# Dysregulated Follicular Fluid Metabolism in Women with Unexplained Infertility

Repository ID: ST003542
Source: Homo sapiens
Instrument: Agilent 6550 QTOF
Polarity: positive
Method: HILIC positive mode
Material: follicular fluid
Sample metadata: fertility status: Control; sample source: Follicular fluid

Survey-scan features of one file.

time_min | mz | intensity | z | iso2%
8.81 | 285.082 | 6.5e3 | 1 | -
8.81 | 600.792 | 5.5e3 | - | -
8.81 | 244.894 | 4.1e3 | - | -
8.81 | 245.091 | 2.8e3 | - | -
8.81 | 203.080 | 2.8e3 | - | -
8.81 | 758.702 | 2.5e3 | - | -
8.81 | 982.647 | 1.8e3 | - | -
8.81 | 132.044 | 1.6e3 | - | -
8.81 | 878.658 | 1.3e3 | - | -
8.81 | 938.681 | 1.1e3 | - | -
8.81 | 185.097 | 9.2e2 | - | -
8.81 | 118.000 | 8.2e2 | - | -
8.91 | 622.777 | 8.2e3 | - | -
8.91 | 404.843 | 6.3e3 | - | -
8.91 | 540.768 | 1.7e3 | - | -
8.91 | 359.101 | 1.1e3 | - | -
8.91 | 218.171 | 8.9e2 | - | -
8.97 | 304.126 | 3.8e3 | - | -
8.97 | 326.115 | 2.0e3 | - | -
8.97 | 282.110 | 1.9e3 | - | -
8.97 | 386.830 | 1.0e3 | - | -
8.97 | 190.030 | 9.1e2 | - | -
8.97 | 559.511 | 8.6e2 | - | -
8.97 | 438.374 | 7.1e2 | - | -
9.04 | 154.096 | 8.1e3 | - | -
9.04 | 300.116 | 8.0e3 | 1 | -
9.04 | 338.338 | 5.4e3 | 1 | -
9.04 | 274.137 | 3.4e3 | - | -
9.04 | 250.078 | 3.2e3 | - | -
9.04 | 256.125 | 2.9e3 | - | -
9.04 | 278.119 | 2.4e3 | - | -
9.04 | 190.095 | 2.3e3 | - | -
9.04 | 309.095 | 1.3e3 | - | -
9.04 | 327.249 | 1.2e3 | - | -
9.04 | 285.131 | 1.1e3 | - | -
9.04 | 169.984 | 1.1e3 | - | -
9.04 | 113.002 | 8.9e2 | - | -
9.04 | 398.204 | 8.8e2 | - | -
9.09 | 241.029 | 4.9e3 | - | -
9.09 | 114.054 | 3.3e3 | - | -
